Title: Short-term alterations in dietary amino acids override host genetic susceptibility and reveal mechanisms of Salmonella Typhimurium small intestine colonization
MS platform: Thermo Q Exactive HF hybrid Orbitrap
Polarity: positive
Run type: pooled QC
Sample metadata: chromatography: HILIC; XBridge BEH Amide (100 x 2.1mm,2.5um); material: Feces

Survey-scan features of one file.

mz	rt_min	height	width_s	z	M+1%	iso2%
303.2026	8.93	1.6e6	5	1	16	-
319.1248	8.93	6.6e5	6	1	13	-
89.1077	8.93	5.9e5	5	-	-	-
663.3109	8.94	1.6e6	4	2	65	-
425.2393	8.94	6.0e5	8	-	-	-
531.2889	8.94	5.7e5	5	-	-	-
417.2707	8.94	5.6e5	6	1	21	-
445.2768	8.94	4.9e5	6	1	15	-
375.2349	8.94	2.2e6	6	1	17	-
389.1665	8.94	4.1e5	5	-	-	-
144.1020	8.95	4.2e5	5	-	-	-
161.1285	8.96	2.6e6	6	1	8	-
476.2715	8.96	1.4e6	7	-	-	-
342.1394	8.96	3.2e6	5	1	14	2
389.6899	8.96	8.4e5	6	-	-	-
364.1212	8.97	6.0e5	5	1	19	-
221.0850	8.97	4.9e5	23	-	-	-
238.0921	8.98	2.2e6	27	-	-	-
202.0711	8.98	4.9e5	25	-	-	-
475.2874	8.99	3.9e5	5	1	20	-
976.4479	8.99	4.5e5	4	1	50	14
601.3666	9.00	7.3e5	5	1	35	-
403.2550	9.00	7.1e5	8	1	20	-
290.0845	9.00	4.1e5	12	-	-	-
453.2090	9.00	6.6e5	6	1	15	-
361.2079	9.00	7.6e5	6	1	19	-
410.7246	9.01	5.1e5	6	-	-	-
193.0820	9.01	1.3e6	4	-	-	-
401.1778	9.01	7.8e5	5	1	18	-
332.0950	9.01	6.8e5	9	-	-	-
262.1034	9.01	6.1e5	5	-	-	-
670.8560	9.01	4.2e5	6	2	77	-
234.1085	9.02	1.5e6	5	1	9	-
361.2443	9.02	6.9e5	5	1	20	-
190.0822	9.02	5.7e5	4	-	-	-
276.1553	9.03	5.3e5	5	-	-	-
356.1926	9.04	5.3e5	5	1	19	-
345.2246	9.04	4.3e5	5	-	-	-
440.1762	9.04	1.1e6	14	1	20	-
492.1922	9.04	8.1e5	5	-	-	-
336.1399	9.04	4.6e5	6	1	18	-
491.2247	9.04	4.3e5	5	1	28	-
398.2033	9.04	8.1e5	5	-	-	-
232.0816	9.04	5.6e5	16	-	-	-
333.1403	9.05	7.7e5	7	1	16	-
440.2251	9.06	1.8e6	4	1	22	-
750.8828	9.06	1.8e6	5	2	84	-
444.2815	9.06	1.3e6	9	1	20	-
188.1156	9.06	7.3e5	6	-	-	-
500.9244	9.06	5.8e5	5	3	77	-
261.1193	9.07	3.4e6	4	1	10	-
507.7846	9.07	9.3e5	4	2	57	-
388.2300	9.07	5.1e5	6	-	-	-
220.0928	9.07	1.4e6	4	-	-	-
389.2393	9.07	8.6e5	4	-	-	-
326.1821	9.07	4.5e5	4	1	22	-
110.0712	9.07	2.2e6	1	-	-	-
244.1292	9.07	9.0e5	4	-	-	-
593.3039	9.08	4.0e5	4	-	-	-
527.1582	9.08	1.7e6	4	1	22	-
374.2396	9.09	1.5e6	3	1	20	-
459.2923	9.09	9.7e5	5	1	20	-
320.1087	9.09	6.9e5	11	-	-	-
342.1770	9.09	6.9e5	4	1	14	-
343.1233	9.09	5.1e5	4	-	-	-
361.2191	9.09	4.0e5	4	-	-	-
325.1128	9.10	7.8e5	5	1	15	-
542.3296	9.10	5.1e5	4	-	-	-
329.1566	9.11	1.8e6	3	1	15	-
170.0924	9.11	4.0e5	3	-	-	-
235.0925	9.11	1.4e6	5	-	-	-
157.0739	9.12	6.6e5	5	-	-	-
176.1161	9.12	2.1e6	1	-	-	-
554.3113	9.12	4.0e5	4	2	53	-
189.1710	9.13	7.0e5	5	1	15	-
157.0802	9.14	3.1e6	1	-	-	-
251.0696	9.14	1.5e6	5	-	-	-
130.0975	9.14	2.2e6	2	-	-	-
331.0262	9.14	1.0e6	5	1	8	-
516.8010	9.14	1.0e6	5	-	-	-
679.2877	9.14	4.9e5	4	1	37	-
847.4121	9.14	4.1e5	4	1	52	-
158.0925	9.15	1.6e6	2	-	-	-
111.0552	9.15	5.4e5	8	-	-	-
265.2386	9.15	5.2e5	9	-	-	-
517.3028	9.15	6.0e5	4	-	-	-
290.2073	9.15	4.7e5	6	1	17	-
435.1901	9.16	1.3e6	5	-	-	-
255.1073	9.16	1.0e6	6	1	11	-
292.1137	9.16	8.0e5	6	-	-	-
598.7988	9.17	4.7e5	4	2	74	-
505.1380	9.17	4.3e5	3	-	-	-
417.1600	9.17	2.0e6	5	1	17	-
197.1009	9.17	8.1e5	6	-	-	-
174.5335	9.17	6.4e5	6	-	-	-
175.7074	9.17	6.2e5	6	-	-	-
847.7463	9.17	4.5e5	5	-	-	-
158.0925	9.18	2.0e6	2	-	-	-
523.3423	9.18	1.8e6	4	-	-	-
116.0705	9.18	1.7e6	4	1	9	-
